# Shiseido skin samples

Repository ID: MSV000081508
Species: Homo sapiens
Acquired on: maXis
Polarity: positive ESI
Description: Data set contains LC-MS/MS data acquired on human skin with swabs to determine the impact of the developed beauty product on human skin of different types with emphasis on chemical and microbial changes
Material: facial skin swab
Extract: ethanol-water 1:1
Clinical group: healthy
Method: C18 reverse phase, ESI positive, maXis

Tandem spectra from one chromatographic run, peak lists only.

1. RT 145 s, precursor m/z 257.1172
- Abundant: 257.115
- Less abundant: 182.069, 160.059, 202.109, 189.074
- Low abundance: 234.950, 224.996, 145.050, 239.156, 143.097, 204.085, 175.025, 207.050, 205.087

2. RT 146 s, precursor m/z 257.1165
- Abundant: 257.114
- Less abundant: 204.086, 226.099, 182.067, 145.044, 160.056, 158.119, 239.235, 237.066, 233.030, 95.085
- Low abundance: 176.083, 239.153, 239.024

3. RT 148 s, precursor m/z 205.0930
- Abundant: 205.092
- Less abundant: 183.077
- Low abundance: 161.064, 139.051, 189.044, 148.054, 141.090, 184.081, 182.070, 145.021, 175.055, 190.045, 119.002, 136.075

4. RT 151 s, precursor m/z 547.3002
- Abundant: 347.172, 391.199, 303.144
- Less abundant: 259.119, 348.171, 153.056, 241.108, 515.271, 197.083
- Low abundance: 109.029, 125.059, 215.091, 304.149, 133.088

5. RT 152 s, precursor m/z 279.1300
- Abundant: 279.130, 204.081
- Less abundant: 211.091, 226.097, 182.070, 167.060, 252.943, 159.029
- Low abundance: 207.059, 233.899, 244.096, 251.079, 219.055, 176.070

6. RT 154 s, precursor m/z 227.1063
- Abundant: 227.104
- Less abundant: 205.092
- Low abundance: 161.066, 183.078, 189.044, 207.054, 163.028, 225.061, 145.020, 181.037, 139.054, 208.058, 174.071, 193.069

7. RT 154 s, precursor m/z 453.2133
- Abundant: 453.211
- Low abundance: 227.109, 278.066, 307.965, 432.810, 334.113, 451.168, 451.231, 337.201, 207.053, 315.138, 246.078, 249.059, 449.110

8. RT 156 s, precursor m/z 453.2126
- Abundant: 453.212
- Low abundance: 451.211, 321.792, 438.254, 242.997, 375.354, 366.877, 319.016, 328.881, 393.218, 329.880, 409.244, 316.020, 412.883

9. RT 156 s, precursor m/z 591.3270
- Abundant: 347.170, 391.198, 303.144
- Less abundant: 259.118, 559.295, 435.224, 392.199, 153.056, 197.081, 241.108, 215.094, 285.134, 560.301, 304.150

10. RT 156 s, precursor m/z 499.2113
- Abundant: 453.201
- Less abundant: 454.206, 277.099, 499.205
- Low abundance: 347.135, 252.078, 84.915, 312.123, 171.037, 233.087, 233.074, 326.121, 303.113, 410.182

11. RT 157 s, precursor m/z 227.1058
- Abundant: 227.102
- Less abundant: 161.072, 128.077, 189.044, 209.950

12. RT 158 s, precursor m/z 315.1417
- Abundant: 315.138
- Low abundance: 299.122, 207.056, 293.125, 189.039, 295.056, 160.057, 197.074, 301.934, 205.042, 189.063, 149.041, 224.074, 182.069

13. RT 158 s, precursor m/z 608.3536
- Abundant: 559.293, 391.200, 608.353
- Less abundant: 239.153, 259.113, 303.148, 435.224, 285.138, 479.248, 347.170, 560.306, 523.271, 241.107, 109.027

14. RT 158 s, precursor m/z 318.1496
- Abundant: 249.061, 276.960, 212.055, 212.915, 258.099, 199.129, 303.143, 301.086, 205.103, 244.885, 290.086, 298.971
- Less abundant: 149.039, 177.100

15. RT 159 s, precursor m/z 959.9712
- Abundant: 959.963
- Less abundant: 371.156, 415.076
- Low abundance: 803.640, 143.069, 710.765, 291.082, 700.356, 867.939, 764.262, 572.093, 950.015, 771.430, 597.038

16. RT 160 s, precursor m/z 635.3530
- Abundant: 347.172, 391.197, 303.147
- Less abundant: 153.055, 435.222, 285.133, 603.324, 239.147, 259.122, 241.108, 392.204, 197.081, 348.175, 133.086

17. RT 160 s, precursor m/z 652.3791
- Abundant: 603.322, 652.379, 391.195
- Less abundant: 347.168, 435.222, 604.327, 303.143, 177.110, 109.029, 605.331, 241.108, 133.088, 197.083, 479.242

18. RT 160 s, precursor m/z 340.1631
- Abundant: 340.163
- Less abundant: 338.153, 338.653, 269.120, 219.082, 337.651, 189.076, 133.090, 196.065, 322.146, 102.063, 153.056, 316.146, 329.161

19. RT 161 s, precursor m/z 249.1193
- Abundant: 249.118
- Less abundant: 227.105
- Low abundance: 205.091, 233.068, 183.078, 189.043, 207.055, 161.064, 196.088, 218.098, 174.074, 237.062, 228.105, 190.052

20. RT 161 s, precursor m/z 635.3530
- Abundant: 391.197, 435.223, 347.172
- Less abundant: 603.327, 303.145, 241.108, 479.247, 259.119, 436.227, 285.131, 153.053, 133.086, 215.089, 348.179

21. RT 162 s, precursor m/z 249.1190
- Abundant: 249.116
- Less abundant: 227.102
- Low abundance: 205.088, 187.077, 161.062, 183.077, 159.084, 233.070, 234.096, 170.068, 241.295, 221.925, 189.047, 175.063

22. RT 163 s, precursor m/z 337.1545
- Abundant: 337.151
- Low abundance: 233.069, 262.109, 321.141, 173.081, 161.067, 160.063, 246.093, 261.135, 315.660, 193.063, 299.128, 250.104, 217.112

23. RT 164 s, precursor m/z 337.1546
- Abundant: 337.153
- Less abundant: 305.093, 89.061, 190.072, 329.154, 251.087, 95.081, 315.147, 204.083, 318.952, 321.154, 239.150, 314.103, 167.068

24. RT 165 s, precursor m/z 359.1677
- Abundant: 359.164
- Low abundance: 233.070, 277.098, 173.076, 251.080, 337.152, 261.130, 89.062, 217.103, 343.155, 189.043, 268.103, 160.057, 207.058

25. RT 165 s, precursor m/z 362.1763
- Abundant: 362.174
- Low abundance: 360.163, 359.666, 252.079, 329.194, 217.118, 167.039, 340.396, 264.111, 303.034, 189.110, 97.102, 134.089, 338.895

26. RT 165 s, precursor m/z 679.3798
- Abundant: 391.195, 435.222, 347.172, 303.146
- Less abundant: 479.249, 647.347, 153.055, 285.133, 259.119, 241.108, 436.228, 480.246, 392.201, 283.176

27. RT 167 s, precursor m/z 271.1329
- Abundant: 271.131
- Less abundant: 249.117
- Low abundance: 233.072, 227.103, 189.045, 251.082, 161.066, 183.077, 196.083, 174.072, 218.102, 207.055, 250.117, 259.084

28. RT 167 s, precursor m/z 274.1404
- Abundant: 274.138
- Less abundant: 193.066, 219.084, 207.085, 133.060, 263.108, 272.142, 221.112, 111.047, 180.016, 253.116, 147.043
- Low abundance: 105.013, 176.086

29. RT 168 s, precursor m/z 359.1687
- Abundant: 359.165
- Low abundance: 168.126, 160.058, 233.070, 322.882, 153.064, 292.898, 321.380, 182.073, 313.112, 133.087, 154.051, 171.056, 190.058

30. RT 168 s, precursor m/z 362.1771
- Abundant: 362.172
- Less abundant: 195.127, 239.145, 347.167, 151.100, 181.062, 254.884, 177.109, 360.157, 283.177, 259.114, 359.663
- Low abundance: 204.189, 283.279

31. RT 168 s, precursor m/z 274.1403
- Abundant: 229.155, 215.905, 155.092, 191.053, 250.934, 205.918, 258.168, 101.021
- Less abundant: 257.247, 255.043

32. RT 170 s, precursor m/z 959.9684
- Abundant: 959.961
- Less abundant: 277.096, 750.158, 670.126, 420.138, 924.030, 480.578, 723.156, 227.101, 434.940, 777.460, 768.136, 815.569, 686.981

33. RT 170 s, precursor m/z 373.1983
- Abundant: 173.078, 261.130, 305.154, 217.101, 273.134, 133.084, 349.181, 129.051
- Less abundant: 197.080, 323.930, 124.098, 347.166, 283.179, 218.108

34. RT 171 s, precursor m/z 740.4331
- Abundant: 740.425, 523.276, 479.251
- Less abundant: 285.134, 691.377, 241.107, 435.227, 391.198, 347.172, 177.111, 109.032, 133.088, 303.148, 153.053

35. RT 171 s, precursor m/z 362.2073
- Abundant: 181.050, 239.148, 151.094, 195.121, 133.085, 89.060, 177.114
- Less abundant: 109.026, 343.109, 215.094, 241.108, 347.169, 317.164, 285.127

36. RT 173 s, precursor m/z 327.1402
- Abundant: 304.133
- Less abundant: 277.094, 251.084, 233.071, 207.055, 255.073, 305.141, 325.210, 259.082, 304.169, 290.908, 287.142
- Low abundance: 234.988, 219.016

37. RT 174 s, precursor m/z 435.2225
- Abundant: 435.219, 414.178
- Less abundant: 403.194, 249.111, 277.095, 321.126
- Low abundance: 251.078, 406.709, 301.989, 410.897, 415.177, 314.854, 386.892, 205.924

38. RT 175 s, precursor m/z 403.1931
- Abundant: 403.191
- Less abundant: 173.078, 261.132, 217.105, 305.160
- Low abundance: 189.044, 349.181, 109.029, 197.086, 387.177, 215.091, 285.138, 129.054, 349.217

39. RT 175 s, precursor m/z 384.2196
- Abundant: 195.122, 239.147, 241.109, 133.087, 153.053
- Less abundant: 242.117, 177.112, 329.168, 259.114, 197.088, 109.024, 87.041, 90.060, 239.234

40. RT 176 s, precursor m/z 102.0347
- Abundant: 84.960
- Less abundant: 90.527
- Low abundance: 86.138

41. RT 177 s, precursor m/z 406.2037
- Abundant: 406.201, 195.123, 151.097, 283.178, 177.111
- Less abundant: 89.061, 133.089, 347.171, 327.203, 392.198, 109.029, 197.085, 123.116, 371.234

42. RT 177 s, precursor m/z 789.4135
- Abundant: 789.423
- Less abundant: 757.362
- Low abundance: 601.769, 481.882, 644.040, 460.926, 722.680, 397.043, 577.987, 395.077, 673.150, 393.247, 536.936, 555.836

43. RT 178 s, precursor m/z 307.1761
- Abundant: 89.062, 305.158, 171.068, 281.921
- Less abundant: 224.163, 189.052, 241.131, 259.120, 144.076, 115.074, 133.088, 156.075, 147.115, 107.071

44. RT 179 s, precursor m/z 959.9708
- Abundant: 959.964
- Less abundant: 585.621, 809.758, 277.059, 922.009, 629.333, 434.173, 621.201, 815.191, 381.035, 504.551, 957.971, 806.283, 887.032

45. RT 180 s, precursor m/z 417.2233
- Abundant: 305.156, 393.212, 261.131, 241.109, 153.058, 173.079
- Less abundant: 129.056, 217.108, 109.029, 151.100, 285.136, 379.336, 89.062, 133.091

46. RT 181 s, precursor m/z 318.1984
- Abundant: 133.086, 89.060, 177.112
- Less abundant: 102.067, 221.142, 283.174
- Low abundance: 131.068, 199.125, 90.065, 155.101, 134.092, 107.070, 135.103, 219.128

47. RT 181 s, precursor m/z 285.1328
- Abundant: 285.131
- Less abundant: 209.039, 155.920
- Low abundance: 149.031, 133.085, 194.899, 234.161, 283.174, 251.072, 265.886, 208.108, 248.947, 241.960

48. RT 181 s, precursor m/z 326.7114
- Abundant: 89.060, 133.087, 177.112
- Less abundant: 297.101, 243.154, 283.178, 318.192, 144.077, 309.183, 239.152, 89.086, 124.079, 202.112, 307.177

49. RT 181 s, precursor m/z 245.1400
- Abundant: 245.143
- Less abundant: 189.112, 204.022, 181.120, 107.089, 227.005, 125.099, 210.045, 243.130, 127.015

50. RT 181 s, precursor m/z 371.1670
- Abundant: 348.160
- Less abundant: 233.069, 348.662, 277.096, 337.169, 240.107, 251.080
- Low abundance: 337.673, 225.066, 286.887, 196.088, 348.706, 369.232, 189.043

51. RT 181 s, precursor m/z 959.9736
- Abundant: 959.968
- Less abundant: 672.044, 519.330, 573.656, 922.650, 507.100, 247.932, 697.495, 822.096, 817.976, 712.141, 641.787, 787.190
- Low abundance: 958.008

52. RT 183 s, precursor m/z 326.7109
- Abundant: 133.088, 177.112, 240.081, 256.065
- Less abundant: 181.050, 237.097, 103.075, 261.091, 225.121, 315.125, 193.061, 212.012, 199.075, 218.949

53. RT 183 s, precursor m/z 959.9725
- Abundant: 959.961
- Less abundant: 361.122, 523.049, 587.679, 683.734, 478.768, 862.149, 950.011, 621.617, 771.685, 594.012, 813.633, 437.120, 778.577

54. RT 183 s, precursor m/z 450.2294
- Abundant: 450.226
- Less abundant: 241.107, 133.084, 239.146, 195.122, 435.218, 291.852, 177.111, 259.119
- Low abundance: 260.212, 197.088, 131.069, 237.147, 320.776

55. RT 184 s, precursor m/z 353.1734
- Abundant: 89.059, 133.087
- Less abundant: 351.197, 310.087, 353.176, 188.102, 335.166, 134.091, 283.180, 195.133, 166.091, 262.184, 336.157, 327.195

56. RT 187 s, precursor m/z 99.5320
- Abundant: 97.026, 90.527
- Less abundant: 88.679

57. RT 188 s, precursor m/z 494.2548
- Abundant: 494.256, 491.243
- Less abundant: 492.277, 156.078, 410.182, 359.865, 305.156, 198.092, 350.195, 152.076, 259.023, 425.781, 437.240, 140.107

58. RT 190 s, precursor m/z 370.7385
- Abundant: 133.086, 89.060
- Less abundant: 177.111, 188.102, 243.151, 283.175
- Low abundance: 90.063, 309.190, 221.137, 101.061, 103.060, 285.101, 262.922, 265.159

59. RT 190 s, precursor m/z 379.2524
- Abundant: 133.087, 221.139, 373.211
- Less abundant: 240.111, 359.185, 362.223, 277.094, 251.082, 254.157, 177.114, 166.087, 331.172, 283.176, 89.072

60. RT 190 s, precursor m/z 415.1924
- Abundant: 392.187, 392.691
- Less abundant: 381.194, 393.192, 251.081, 189.043, 370.182, 181.039, 233.070, 382.200, 370.688, 277.095
- Low abundance: 306.147, 391.162

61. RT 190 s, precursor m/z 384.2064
- Abundant: 384.206
- Less abundant: 89.062, 373.718
- Low abundance: 177.110, 381.701, 382.202, 133.087, 310.350, 364.116, 380.669, 343.932, 373.205, 242.111, 374.217

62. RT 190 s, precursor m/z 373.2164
- Abundant: 133.086, 221.136, 371.196
- Less abundant: 137.060, 210.120, 89.063, 233.991, 178.118, 188.093, 189.043, 177.112, 103.070, 134.090, 167.041

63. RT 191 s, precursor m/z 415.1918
- Abundant: 151.035, 290.888, 133.084, 177.116, 345.885, 229.991, 316.036, 355.217, 386.905, 353.176, 369.880, 405.217, 406.220, 281.129

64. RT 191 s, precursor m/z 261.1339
- Abundant: 261.133
- Less abundant: 259.072, 219.023, 195.054
- Low abundance: 128.109, 226.284, 207.056, 191.782

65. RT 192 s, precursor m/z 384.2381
- Abundant: 133.087, 89.060, 177.113
- Less abundant: 155.099, 221.138, 283.175
- Low abundance: 199.126, 164.105, 243.152, 131.071, 124.080, 90.063, 327.202, 239.154

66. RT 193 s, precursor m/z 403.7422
- Abundant: 133.087, 395.226, 177.111, 232.132
- Less abundant: 395.736, 89.059, 233.073, 210.114, 240.111, 254.141, 189.042, 384.236, 218.102, 174.075

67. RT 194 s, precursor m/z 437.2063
- Abundant: 435.185, 414.201, 189.037, 111.040, 416.199
- Less abundant: 209.079, 178.121, 372.164, 414.694, 325.031, 251.085, 157.078, 360.253, 280.156

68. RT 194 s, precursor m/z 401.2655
- Abundant: 133.088, 399.306, 256.826, 382.267, 147.079, 89.060, 212.162, 394.787, 272.170, 338.198, 399.217, 257.101, 283.910, 381.692

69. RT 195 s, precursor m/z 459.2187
- Abundant: 436.213
- Less abundant: 425.223, 436.714, 425.723, 277.096, 233.070, 437.216, 251.080
- Low abundance: 189.045, 428.226, 207.052, 426.228, 321.125, 403.207

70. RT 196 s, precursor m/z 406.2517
- Abundant: 133.086, 89.060
- Less abundant: 177.112, 283.179
- Low abundance: 327.206, 221.140, 265.167, 309.185, 199.123, 155.104, 195.132, 90.065, 134.089, 284.183

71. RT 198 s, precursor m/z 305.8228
- Abundant: 305.819
- Less abundant: 233.069, 277.096, 262.129, 207.056, 189.045, 196.088, 251.082, 240.111
- Low abundance: 284.138, 259.088, 183.078, 303.109, 293.145

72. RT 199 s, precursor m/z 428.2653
- Abundant: 133.121, 177.159, 89.083
- Less abundant: 221.197
- Low abundance: 134.124, 283.248, 155.140, 199.181, 239.212, 102.093, 327.285, 178.164, 243.214, 90.088

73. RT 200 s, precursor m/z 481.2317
- Abundant: 458.347
- Less abundant: 447.854, 447.354, 458.838, 177.158, 448.363, 207.115, 436.325, 251.154, 193.117, 392.797, 277.167, 472.886, 411.387

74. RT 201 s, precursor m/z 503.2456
- Abundant: 480.367
- Less abundant: 480.867, 469.375, 251.147, 233.132, 277.170, 469.873, 472.380, 207.109, 189.092, 470.377, 458.349, 481.373, 436.323

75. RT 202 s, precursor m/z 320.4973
- Abundant: 233.068, 189.044, 240.111, 284.143, 196.082
- Less abundant: 277.114, 251.079, 249.128, 289.921, 191.051, 316.897, 175.088, 310.926, 218.103

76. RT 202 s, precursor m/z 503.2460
- Abundant: 480.238, 480.742
- Less abundant: 469.245, 193.066, 251.082, 458.224, 177.112, 469.753, 303.112, 485.215, 218.101, 392.190, 315.358, 481.246

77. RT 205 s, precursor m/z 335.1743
- Abundant: 333.062
- Less abundant: 177.116, 233.072, 89.061, 218.101
- Low abundance: 133.087, 240.117, 251.082, 189.040, 196.101, 139.114, 160.051, 262.120, 301.105

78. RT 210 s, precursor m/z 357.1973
- Abundant: 177.113, 133.088, 277.089, 218.098, 174.077, 89.059, 190.091
- Less abundant: 233.782, 89.089, 262.916, 256.875, 233.069, 306.165, 284.148

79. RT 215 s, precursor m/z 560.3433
- Abundant: 133.087
- Less abundant: 89.061, 177.109, 243.153, 221.139, 199.122, 178.119, 239.151, 283.178, 359.178, 327.213, 131.070, 409.212, 547.649

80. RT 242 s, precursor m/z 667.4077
- Abundant: 133.086, 177.113
- Less abundant: 131.070, 221.138, 327.202, 89.059, 283.174, 102.067, 168.105, 199.118, 614.317, 251.080, 276.152, 161.116

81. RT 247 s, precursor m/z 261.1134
- Abundant: 249.121, 163.111, 225.180, 259.121, 187.037, 193.077, 237.909, 207.056, 244.966, 225.908, 232.861, 194.110
- Less abundant: 181.127

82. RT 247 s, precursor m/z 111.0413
- Abundant: 79.018, 88.027, 105.014
- Low abundance: 101.883

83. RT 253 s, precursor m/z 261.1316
- Abundant: 261.132
- Less abundant: 240.939, 197.152, 238.925, 184.885
- Low abundance: 162.074, 227.160, 172.926

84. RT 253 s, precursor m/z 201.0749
- Abundant: 201.074
- Low abundance: 111.117

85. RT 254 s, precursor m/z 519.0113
- Abundant: 177.112, 89.062, 133.087
- Less abundant: 498.488, 507.497, 175.098, 438.844, 508.498, 450.493, 321.968, 149.093, 102.066, 481.259, 196.087

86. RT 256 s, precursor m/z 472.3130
- Abundant: 177.116, 147.102, 228.060
- Less abundant: 417.908, 470.773, 293.142, 133.089, 227.064, 423.242, 102.066, 245.085, 146.095, 279.158, 339.005

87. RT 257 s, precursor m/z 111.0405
- Abundant: 108.535, 98.513, 99.530
- Less abundant: 100.531, 90.527

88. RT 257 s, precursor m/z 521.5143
- Abundant: 507.497
- Less abundant: 103.076, 89.061, 251.083, 515.558, 498.481, 507.995, 403.889, 519.326, 317.121, 177.109, 97.103, 510.872, 517.253

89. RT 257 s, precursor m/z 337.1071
- Abundant: 337.105
- Less abundant: 329.896, 291.881, 204.093, 276.209, 305.101, 256.877, 334.930, 278.206, 285.937, 241.037, 248.130, 312.197
- Low abundance: 105.028

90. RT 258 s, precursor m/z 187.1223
- Abundant: 187.118
- Less abundant: 187.058
- Low abundance: 186.129

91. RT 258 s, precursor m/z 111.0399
- Abundant: 88.025, 97.029
- Less abundant: 82.022, 87.002
- Low abundance: 99.875, 109.047, 80.961, 104.858
